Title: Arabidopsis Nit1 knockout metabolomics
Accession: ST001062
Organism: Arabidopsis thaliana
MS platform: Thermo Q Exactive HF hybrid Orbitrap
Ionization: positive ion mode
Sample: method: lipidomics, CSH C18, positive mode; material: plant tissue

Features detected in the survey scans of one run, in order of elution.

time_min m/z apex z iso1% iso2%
6.24 551.426 5.5e5 - - -
6.24 688.573 4.7e5 - - -
6.24 840.654 3.7e5 - - -
6.25 214.101 9.2e5 - - -
6.27 749.624 2.2e6 1 58 15
6.27 746.572 8.7e5 1 41 8
6.27 732.667 3.9e5 1 72 -
6.27 535.431 3.4e5 - - -
6.28 907.535 2.8e6 1 54 22
6.28 552.433 1.5e6 1 48 -
6.28 961.532 1.4e6 1 74 44
6.28 789.617 1.4e6 1 61 19
6.28 810.602 1.1e6 1 43 12
6.28 679.619 9.9e5 - - -
6.28 826.679 7.0e5 1 56 26
6.28 697.628 6.5e5 1 46 -
6.28 543.494 6.2e5 1 46 -
6.28 848.661 4.6e5 1 65 -
6.28 800.662 4.6e5 1 52 -
6.28 812.695 4.2e5 - - -
6.29 1027.657 4.3e5 - - -
6.29 1026.655 3.3e5 - - -
6.30 214.080 1.7e6 - - -
6.31 848.273 7.3e5 1 52 62
6.31 153.875 4.2e5 - - -
6.32 152.632 1.6e6 - - -
6.32 152.636 1.0e6 - - -
6.32 263.237 7.2e5 1 27 -
6.32 152.887 4.0e5 - - -
6.32 593.515 2.0e6 1 45 -
6.32 683.485 8.9e5 1 42 -
6.32 152.883 6.5e5 - - -
6.32 535.473 3.7e5 - - -
6.33 631.471 2.9e6 1 38 14
6.33 131.163 1.6e6 - - -
6.33 673.456 1.0e6 1 36 40
6.33 680.622 9.7e5 1 35 -
6.33 153.871 6.2e5 - - -
6.34 931.596 1.5e6 1 73 28
6.34 782.646 4.7e5 1 47 -
6.34 129.102 4.0e5 - - -
6.35 214.102 1.2e6 - - -
6.35 214.034 4.0e5 - - -
6.36 325.221 7.8e5 - - -
6.36 693.529 4.3e5 1 40 -
6.36 536.614 4.2e5 1 43 -
6.38 664.590 1.7e6 1 51 -
6.38 413.267 1.2e6 1 26 -
6.38 663.455 4.2e5 - - -
6.39 657.487 7.6e5 1 38 -
6.39 601.520 5.4e5 1 41 -
6.39 339.290 3.9e5 - - -
6.39 663.569 3.4e5 - - -
6.40 878.671 2.0e6 1 58 19
6.40 856.689 1.6e6 1 48 17
6.40 816.550 5.6e5 1 54 -
6.41 852.656 1.6e6 1 54 17
6.41 830.674 1.0e6 1 55 18
6.42 794.569 1.8e6 1 47 -
6.42 866.666 7.5e5 1 50 11
6.42 798.603 5.8e5 - - -
6.42 380.280 3.3e5 - - -
6.42 442.405 2.1e6 1 30 8
6.42 840.650 1.2e6 1 49 -
6.42 769.488 6.1e5 1 47 -
6.42 892.610 5.5e5 - - -
6.43 545.509 2.0e6 1 43 11
6.43 131.163 1.6e6 - - -
6.43 214.109 3.6e5 - - -
6.44 870.623 2.3e6 1 47 14
6.44 891.566 2.1e6 1 31 -
6.44 281.165 8.6e5 - - -
6.44 212.075 3.6e5 - - -
6.44 913.547 3.5e5 - - -
6.45 554.449 4.7e5 1 29 -
6.45 552.515 3.7e5 1 41 -
6.48 662.573 7.1e5 1 59 -
6.48 223.382 1.3e6 2 37 -
6.48 223.632 9.5e5 2 16 -
6.48 981.654 9.0e5 1 43 -
6.48 223.389 8.6e5 2 36 -
6.48 980.649 8.6e5 - - -
6.48 875.570 6.2e5 1 56 -
6.48 223.640 6.2e5 - - -
6.48 1000.737 5.9e5 1 75 18
6.48 565.568 5.9e5 1 35 -
6.48 411.280 5.1e5 - - -
6.48 995.668 4.4e5 - - -
6.48 532.441 4.4e5 1 21 -
6.48 994.665 4.2e5 - - -
6.49 820.551 7.2e5 - - -
6.50 214.106 5.4e5 - - -
6.50 214.032 3.6e5 - - -
6.52 821.554 3.6e5 - - -
6.53 664.589 9.8e5 1 48 -
6.53 548.505 4.2e5 1 38 -
6.53 619.531 4.1e5 1 55 -
6.53 880.630 3.9e5 1 74 -
6.53 854.666 6.4e5 1 49 -
6.53 781.582 6.3e5 1 55 -
